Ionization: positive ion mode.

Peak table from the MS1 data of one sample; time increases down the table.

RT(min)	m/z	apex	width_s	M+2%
8.08	158.001	3.4e1	7	-
8.08	100.513	1.6e1	28	-
8.08	143.964	1.3e1	5	-
8.10	114.974	1.6e1	11	-
8.13	141.959	4.2e1	7	-
8.13	154.993	2.3e1	7	-
8.14	128.956	5.4e1	6	-
8.14	102.017	2.2e1	7	-
8.15	112.959	1.4e1	5	-
8.17	130.969	6.5e1	16	-
8.17	149.026	2.5e1	2	-
8.18	128.953	5.0e1	13	-
8.19	113.966	6.0e1	7	-
8.19	1461.285	2.2e1	5	-
8.19	112.962	1.5e1	7	-
8.19	141.963	4.4e1	10	-
8.20	112.019	3.8e1	25	-
8.20	171.989	1.3e1	9	-
8.21	169.976	2.0e1	14	-
8.24	158.004	3.7e1	10	-
8.24	115.969	2.1e1	7	-
8.24	139.985	2.1e1	4	-
8.27	154.981	1.5e1	5	-
8.29	193.155	1.4e1	3	-
8.29	111.522	1.3e1	7	-
8.30	228.191	6.7e1	8	-
8.30	158.000	3.3e1	8	-
8.32	130.007	2.2e1	4	-
8.35	154.986	2.2e1	5	-
8.36	128.956	4.9e1	7	-
8.36	111.984	1.9e1	6	-
8.37	186.955	4.8e1	19	-
8.38	503.195	2.0e1	3	-
8.38	115.971	1.8e1	13	-
8.41	295.219	1.5e1	4	-
8.41	109.104	1.8e1	6	-
8.42	130.008	1.8e1	3	-
8.44	113.968	5.8e1	17	-
8.45	299.222	1.8e1	5	-
8.46	158.000	3.2e1	3	-
8.46	565.259	2.4e1	3	-
8.46	145.935	1.6e1	5	-
8.48	128.956	4.4e1	3	-
8.48	497.280	3.3e1	5	-
8.48	169.978	1.7e1	7	-
8.49	130.967	5.3e1	13	-
8.49	111.524	1.5e1	15	-
8.50	241.879	1.7e1	7	-
8.52	265.095	4.4e1	3	-
8.53	186.958	4.3e1	10	-
8.54	102.016	1.6e1	7	-
8.55	113.968	6.1e1	95	-
8.55	186.954	4.6e1	16	-
8.55	130.011	2.1e1	19	-
8.57	154.990	1.6e1	7	-
8.59	111.988	2.5e1	11	-
8.59	1461.333	2.4e1	6	-
8.59	112.961	1.5e1	6	-
8.60	100.511	1.9e1	11	-
8.62	184.982	1.3e1	5	-
8.64	291.185	1.5e1	6	-
8.65	141.958	3.4e1	4	-
8.66	265.092	5.2e1	5	-
8.66	110.020	3.4e1	8	-
8.66	169.974	1.9e1	5	-
8.67	241.880	1.4e1	4	-
8.70	111.991	1.9e1	4	-
8.71	145.934	1.6e1	5	-
8.74	115.969	2.0e1	6	-
8.74	130.969	5.5e1	19	-
8.74	141.962	3.8e1	4	-
8.74	102.016	1.6e1	8	-
8.74	112.963	1.5e1	6	-
8.76	274.264	2.5e1	5	-
8.78	169.974	1.9e1	3	-
8.78	288.268	1.7e1	4	-
8.79	111.987	1.8e1	3	-
8.80	128.953	5.3e1	50	-
8.80	1461.703	2.1e1	4	-
8.82	130.971	5.1e1	6	-
8.84	230.242	2.2e1	4	-
8.85	186.957	4.2e1	9	-
8.86	130.967	4.0e1	4	-
8.86	143.960	1.5e1	7	-
8.87	333.192	1.9e1	4	-
8.89	169.974	1.7e1	7	-
8.89	115.967	1.7e1	2	-
8.90	288.278	2.1e1	4	-
8.90	334.211	2.1e1	6	-
8.91	275.191	5.8e1	5	-
8.91	130.009	2.2e1	5	-
8.93	141.960	5.3e1	14	-
8.93	158.001	3.2e1	6	-
8.96	111.986	2.3e1	14	-
8.97	110.023	2.8e1	4	-
9.03	141.963	3.3e1	8	-
9.04	115.970	1.9e1	10	-
9.07	158.001	3.3e1	4	-
9.07	139.988	1.8e1	9	-
9.07	184.979	1.4e1	6	-
9.09	826.205	4.5e1	2	-
9.09	111.523	1.5e1	30	-
9.10	487.072	4.7e1	8	-
9.10	323.036	1.5e1	4	-
9.10	222.047	1.5e1	5	-
9.11	369.146	6.5e1	3	-
9.11	281.088	6.5e1	6	-
9.11	366.017	3.3e1	6	-
9.12	467.198	4.8e1	4	-
9.12	147.065	3.5e1	6	-
9.12	792.324	3.2e1	5	-
9.12	440.064	1.9e1	4	-
9.12	828.195	1.8e1	5	-
9.12	127.040	1.7e1	3	-
9.12	486.063	6.9e1	4	-
9.12	827.203	4.9e1	5	-
9.12	488.227	4.5e1	7	-
9.12	129.056	1.8e1	6	-
9.13	425.110	8.1e1	7	-
9.15	265.097	1.5e1	4	-
9.17	288.277	6.3e1	4	-
9.17	186.956	4.2e1	17	-
9.17	145.959	1.5e1	5	-
9.18	112.963	1.3e1	3	-
9.18	130.010	1.6e1	10	-
9.18	102.018	1.4e1	6	-
9.19	391.259	1.4e1	5	-
9.20	130.969	5.1e1	42	-
9.21	184.982	1.4e1	4	-
9.23	241.879	2.2e1	4	-
9.24	115.971	1.7e1	5	-
9.28	158.001	3.5e1	7	-
9.28	145.930	1.5e1	5	-
9.29	111.520	1.7e1	11	-
9.35	158.000	2.7e1	4	-
9.38	100.512	2.6e1	26	-
9.39	115.967	2.1e1	3	-
9.40	288.277	2.3e1	7	-
9.40	241.880	1.5e1	5	-
9.43	186.954	3.9e1	12	-
9.44	128.955	5.0e1	25	-
9.44	141.964	4.2e1	4	-
9.50	111.524	1.9e1	8	-
9.50	141.961	4.4e1	6	-
9.52	169.975	2.0e1	10	-
9.53	130.012	1.7e1	6	-
9.53	277.211	1.4e1	4	-
9.55	110.024	2.7e1	7	-
9.56	139.986	2.3e1	9	-
9.58	112.965	1.7e1	3	-
9.60	186.957	4.9e1	11	-
9.61	158.001	3.1e1	8	-
9.63	113.019	1.6e1	3	-
9.65	139.991	2.0e1	4	-
9.65	115.968	2.0e1	13	-
9.67	194.115	2.5e1	6	-
9.70	275.192	2.6e1	5	-
9.73	333.184	1.6e1	4	-
9.73	111.523	1.5e1	4	-
9.74	184.983	1.8e1	8	-
9.76	141.960	3.5e1	10	-
9.76	143.962	1.9e1	3	-
9.78	111.988	2.2e1	10	-
9.78	159.968	1.6e1	4	-
9.78	113.021	1.3e1	5	-
9.79	112.965	1.5e1	6	-
9.79	143.956	1.4e1	3	-
9.81	158.003	3.3e1	7	-
9.82	115.966	1.7e1	6	-
9.82	1191.278	1.3e1	4	-
9.84	169.975	2.0e1	18	-
9.84	154.986	1.5e1	4	-
9.85	110.022	3.0e1	94	-
9.86	112.020	6.0e1	47	-
9.88	186.958	4.6e1	9	-
9.91	139.989	3.2e1	6	-
9.92	102.019	1.4e1	11	-
9.93	141.961	4.4e1	15	-
9.93	130.010	1.6e1	6	-
9.95	130.014	1.8e1	3	-
9.96	184.983	1.7e1	4	-
9.98	387.170	4.4e1	5	-
9.98	143.962	1.9e1	6	-
10.00	387.178	4.4e1	5	-
10.01	139.990	2.4e1	5	-
10.02	115.969	1.7e1	5	-
10.03	113.968	4.2e1	4	-
10.04	100.514	2.1e1	11	-
10.05	111.522	2.3e1	10	-
10.05	502.244	2.0e1	4	-
10.05	171.986	1.4e1	4	-
10.06	115.965	1.8e1	8	-
10.06	523.236	1.7e1	5	-
10.06	140.999	1.4e1	6	-
10.07	113.970	4.7e1	7	-
10.07	128.953	3.6e1	10	-
10.08	446.226	7.5e1	7	-
10.08	111.525	2.1e1	10	-
10.09	437.179	4.6e1	3	-
10.11	186.957	2.9e1	3	-
